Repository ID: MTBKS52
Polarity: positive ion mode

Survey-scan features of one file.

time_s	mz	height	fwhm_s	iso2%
870	311.262	1.3e2	12	-
873	539.195	1.4e2	25	-
875	256.264	2.4e2	4	-
875	311.259	1.3e2	3	-
876	256.267	2.2e2	10	-
877	270.098	9.5e1	24	-
878	448.256	1.1e2	9	-
879	637.307	4.1e2	6	-
880	465.263	4.7e2	13	-
880	726.485	1.1e2	3	-
881	731.436	1.7e2	10	-
881	529.391	1.5e2	9	-
881	505.256	1.3e2	16	-
881	139.990	7.8e1	37	-
881	654.333	7.4e1	5	-
882	467.280	6.6e1	9	-
882	732.436	8.2e1	9	-
891	282.281	1.7e2	9	-
898	337.170	2.3e2	7	-
899	339.170	1.1e2	4	-
901	354.337	6.7e1	10	-
903	621.273	1.1e2	4	-
904	735.470	1.1e2	8	-
905	308.299	1.1e2	3	-
906	313.276	1.1e2	20	-
906	140.994	7.7e1	9	-
906	507.271	7.0e1	33	-
907	308.296	8.8e1	3	-
909	111.016	7.8e2	62	-
909	143.962	1.1e2	59	-
910	112.016	4.2e2	53	-
910	139.990	1.8e2	52	-
910	112.518	9.6e1	42	-
911	111.521	1.6e2	47	-
911	243.889	9.7e1	10	-
911	141.985	9.1e1	11	-
912	141.981	9.8e1	5	-
912	140.998	7.7e1	12	-
913	182.965	7.9e1	22	-
915	184.988	1.2e2	26	-
915	589.239	9.1e1	7	-
916	113.016	9.2e1	43	-
916	100.013	6.7e1	47	-
917	100.509	2.3e2	47	-
917	184.988	1.2e2	24	-
918	593.274	9.4e2	5	11
918	243.885	1.0e2	5	-
924	334.316	1.3e2	10	-
926	243.889	8.5e1	6	-
927	140.995	7.4e1	19	-
931	441.327	7.1e1	6	-
935	593.273	6.9e1	5	-
936	617.417	7.7e1	2	-
936	243.890	6.8e1	8	-
940	338.343	1.8e2	12	-
940	406.332	9.8e1	11	-
940	384.346	7.0e1	8	-
941	571.393	9.3e1	3	-
942	243.886	6.8e1	16	-
944	184.988	7.5e1	18	-
944	763.438	6.8e1	5	-
945	937.587	9.8e1	8	-
946	338.347	1.0e2	5	-
947	395.222	2.5e2	4	48
952	711.470	9.8e1	3	-
957	285.299	2.3e2	5	-
957	284.292	8.7e2	4	-
957	813.514	1.4e2	6	-
960	600.418	1.1e2	4	-
960	599.416	1.0e2	4	-
960	349.277	1.1e2	4	-
960	250.180	7.2e1	6	-
961	367.283	5.9e2	5	-
961	310.287	2.2e3	3	-
961	311.308	1.4e3	5	-
961	368.293	1.7e2	5	-
961	619.611	1.6e2	4	-
961	310.824	1.5e2	3	-
961	294.286	6.4e1	5	-
962	389.270	1.1e2	3	-
962	294.291	7.2e1	3	-
962	222.150	7.7e1	5	-
964	144.984	7.4e1	30	-
965	338.341	7.2e1	7	-
970	310.312	2.0e2	4	-
971	337.330	5.6e2	4	-
971	319.300	4.3e2	4	-
971	338.346	1.4e2	7	-
971	290.215	9.1e1	4	-
976	633.150	1.1e2	4	53
978	336.331	2.2e2	5	-
979	607.289	1.9e2	4	-
979	606.285	1.3e2	4	-
983	338.347	6.4e1	9	-
988	144.985	8.8e1	47	-
990	610.186	1.1e2	10	46
992	324.328	2.4e2	4	-
996	101.072	1.6e2	74	-
1000	413.267	9.4e2	4	6
1000	391.285	6.9e2	4	-
1000	803.546	2.3e2	3	18
1000	149.024	1.5e2	5	-
1000	279.160	8.0e1	4	-
1001	393.299	2.7e2	4	8
1001	371.320	7.1e1	3	-
1010	536.167	2.0e2	6	43
1018	957.550	1.0e2	4	-
1019	340.378	1.2e3	3	-
1019	678.680	1.6e2	4	-
1019	303.305	8.1e1	5	-
1019	376.318	6.5e1	4	-
1020	675.673	5.1e3	4	13
1020	338.878	1.9e3	4	-
1020	340.032	9.7e2	4	-
1020	321.315	7.2e2	5	-
1020	338.777	6.8e2	4	-
1020	406.328	6.1e2	4	11
1020	340.784	5.9e2	3	-
1020	339.655	4.9e2	4	-
1020	340.169	3.2e2	3	-
1020	340.273	3.1e2	3	-
1020	341.303	2.9e2	3	-
1020	341.160	2.6e2	4	-
1020	340.928	2.6e2	3	-
1020	339.515	1.8e2	4	-
1020	340.537	1.6e2	5	-
1020	341.387	1.0e2	3	-
1020	697.658	9.5e1	4	-
1020	392.315	7.3e1	5	-
1020	376.323	7.2e1	4	-
1020	613.489	6.9e1	3	-
1020	338.301	2.7e3	3	-
1020	339.793	1.9e2	4	-
1020	374.310	1.0e2	3	-
1020	360.329	1.0e2	7	-
1021	228.197	2.7e2	6	-
1021	954.617	2.4e2	6	-
1021	266.174	2.3e2	5	-
1021	226.183	9.7e1	4	-
1021	959.571	6.3e2	7	20
1021	649.657	7.8e1	3	-
1022	312.328	4.1e2	4	-
1022	250.179	3.1e2	9	-
1024	933.522	7.6e1	8	-
1026	144.983	6.7e1	8	-
1028	763.516	1.6e2	6	-
1029	685.438	2.0e2	6	-
1029	708.512	1.9e2	6	-
1029	663.463	1.1e2	5	-
1029	750.523	2.8e2	6	17
1029	764.535	2.5e2	6	-
1029	695.500	6.4e1	4	-
1032	594.602	6.7e1	10	-
1046	793.554	2.4e2	3	-
1047	797.518	2.5e3	3	15
1047	792.565	6.5e2	3	-
1047	771.466	3.7e2	3	14
1047	731.441	2.7e2	3	-
1047	691.407	2.1e2	3	-
1047	613.489	1.7e2	3	-
1047	766.504	6.8e1	4	-
1047	833.472	6.7e1	3	-
1055	171.185	2.9e2	3	-
1055	201.234	7.4e1	2	-
1055	102.127	7.4e1	9	-
1055	100.112	1.3e2	3	-
1057	467.103	3.7e2	3	-
1057	469.105	9.6e1	3	-
1058	430.918	7.2e1	8	-
1058	265.967	7.5e1	8	-
1059	226.954	1.5e2	10	-
1068	338.345	6.8e1	5	-
1068	144.981	4.7e2	15	-
1068	103.957	1.6e2	8	-
1069	490.813	1.2e3	2	-
1069	494.810	6.4e2	2	-
1069	449.792	5.4e2	2	-
1069	487.825	1.0e2	4	-
1069	149.954	3.8e2	2	-
1069	102.509	9.6e1	3	-
1069	190.983	9.4e1	2	-
1070	115.967	1.2e2	2	-
1070	141.960	2.9e2	4	-
1070	182.970	2.8e2	4	-
1070	270.889	9.2e1	5	-
1072	254.914	7.8e1	5	-
1073	241.884	5.1e2	6	-
1073	282.914	1.3e2	4	-
1073	239.888	8.6e1	3	-
1073	213.888	7.9e1	7	-
1073	313.820	6.4e1	4	-
1074	172.959	9.4e1	3	-
1075	128.953	1.8e2	21	-
1075	303.886	1.0e2	9	-
1075	158.961	4.8e2	19	-
1075	111.982	9.0e1	7	-
1076	110.018	2.1e2	17	-
1077	182.983	2.1e2	3	-
1077	453.786	7.4e1	4	-
1077	130.967	2.6e2	19	-
